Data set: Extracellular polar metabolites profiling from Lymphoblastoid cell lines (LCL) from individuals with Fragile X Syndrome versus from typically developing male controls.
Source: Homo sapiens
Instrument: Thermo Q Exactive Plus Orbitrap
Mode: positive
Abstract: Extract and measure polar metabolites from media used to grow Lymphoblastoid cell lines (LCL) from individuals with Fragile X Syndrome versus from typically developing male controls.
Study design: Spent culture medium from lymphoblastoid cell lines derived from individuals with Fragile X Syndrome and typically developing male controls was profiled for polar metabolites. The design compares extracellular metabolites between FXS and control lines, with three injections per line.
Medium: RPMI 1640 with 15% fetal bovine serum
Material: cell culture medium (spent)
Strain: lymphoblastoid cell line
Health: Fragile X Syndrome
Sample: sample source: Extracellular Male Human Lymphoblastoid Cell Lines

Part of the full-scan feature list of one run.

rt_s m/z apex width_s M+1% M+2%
384 141.138 6.9e5 202 - -
384 112.087 6.1e5 56 - -
384 100.112 5.8e5 17 - -
384 158.129 5.1e5 16 - -
386 104.071 8.6e6 12 5 -
386 115.123 3.1e6 70 - -
387 72.081 9.7e6 6 - -
389 88.076 7.4e6 19 - -
389 244.079 7.7e5 20 9 -
389 257.074 5.1e5 13 11 -
390 194.102 2.9e6 16 8 -
392 113.108 8.7e6 54 7 -
392 176.092 1.4e6 16 8 -
392 130.086 1.1e6 32 - -
392 90.092 7.2e5 39 - -
393 72.081 1.5e7 9 5 -
393 70.066 1.4e6 26 - -
393 129.102 1.2e6 17 8 -
397 72.081 1.4e7 13 5 -
399 116.071 9.4e7 6 - -
399 70.066 1.0e7 6 - -
399 90.092 1.5e6 7 8 -
399 123.040 5.6e5 66 - -
403 116.057 5.4e5 13 - -
406 116.071 4.4e8 9 - -
406 156.102 8.2e5 14 - -
406 138.052 7.7e5 11 - -
406 160.034 6.9e5 19 - -
406 245.149 6.0e5 16 - -
407 72.081 3.8e6 10 - -
407 117.068 1.9e6 6 - -
409 70.066 3.3e7 6 8 -
409 157.097 1.1e6 16 7 -
410 116.071 4.9e8 9 0 -
410 117.074 2.8e7 16 8 1
410 203.139 2.6e6 14 10 -
412 70.066 3.6e7 13 7 -
415 111.092 4.0e6 20 - -
415 158.092 3.9e6 14 7 5
415 250.051 1.3e6 24 10 7
415 241.154 1.1e6 14 15 -
415 189.123 7.8e5 14 13 -
415 168.069 5.6e5 50 - -
416 170.092 1.5e7 19 8 -
416 182.081 1.1e7 16 11 -
416 136.076 4.4e6 10 10 -
416 165.054 3.6e6 16 11 -
416 119.049 1.0e6 16 - -
416 147.044 8.5e5 17 14 -
416 91.055 6.1e5 13 - -
416 226.045 5.6e5 19 12 -
417 123.044 1.9e6 16 - -
417 117.068 7.1e5 7 - -
417 143.081 4.8e5 34 - -
417 133.061 4.6e5 13 - -
419 74.097 9.0e6 9 - -
419 88.076 7.2e6 20 - -
419 122.081 7.0e5 6 - -
423 74.097 8.2e6 7 - -
423 146.081 3.6e6 14 7 -
423 148.097 2.4e6 17 7 -
423 70.066 1.9e6 13 - -
423 100.076 6.1e5 17 - -
423 276.144 5.8e5 12 13 -
425 234.077 2.8e6 44 - -
425 125.071 7.9e5 19 - -
426 111.092 3.5e6 10 - -
426 229.154 3.2e6 14 11 -
426 122.081 1.4e6 7 6 4
426 123.040 5.4e5 19 - -
427 113.108 8.5e6 93 - -
427 96.081 2.3e6 27 - -
427 203.052 1.6e6 9 6 -
429 74.097 9.1e6 11 - -
429 115.123 3.4e6 73 - -
429 98.097 7.5e5 332 - -
429 159.149 5.2e5 384 - -
432 256.081 9.9e5 11 15 -
432 202.082 5.6e5 14 - -
433 88.076 7.4e6 23 - -
435 162.112 6.7e7 14 8 1
435 114.066 5.6e5 11 - -
436 160.133 3.8e6 13 8 2
437 146.117 1.1e7 13 7 1
437 274.092 6.7e5 13 10 -
437 391.101 6.4e5 16 17 -
437 197.089 4.7e5 11 - -
439 144.102 2.2e6 14 10 -
439 126.055 9.0e5 23 6 -
439 204.086 7.6e5 19 - -
440 175.108 1.0e7 11 8 -
440 414.177 2.3e6 11 14 3
440 112.076 7.8e5 13 9 -
440 413.181 5.4e5 13 - -
442 166.053 2.7e6 10 5 4
442 214.091 7.1e5 36 9 -
442 247.128 6.8e5 13 11 -
443 124.087 1.2e6 22 - -
443 104.071 7.7e5 36 7 -
446 259.092 5.3e5 11 9 -
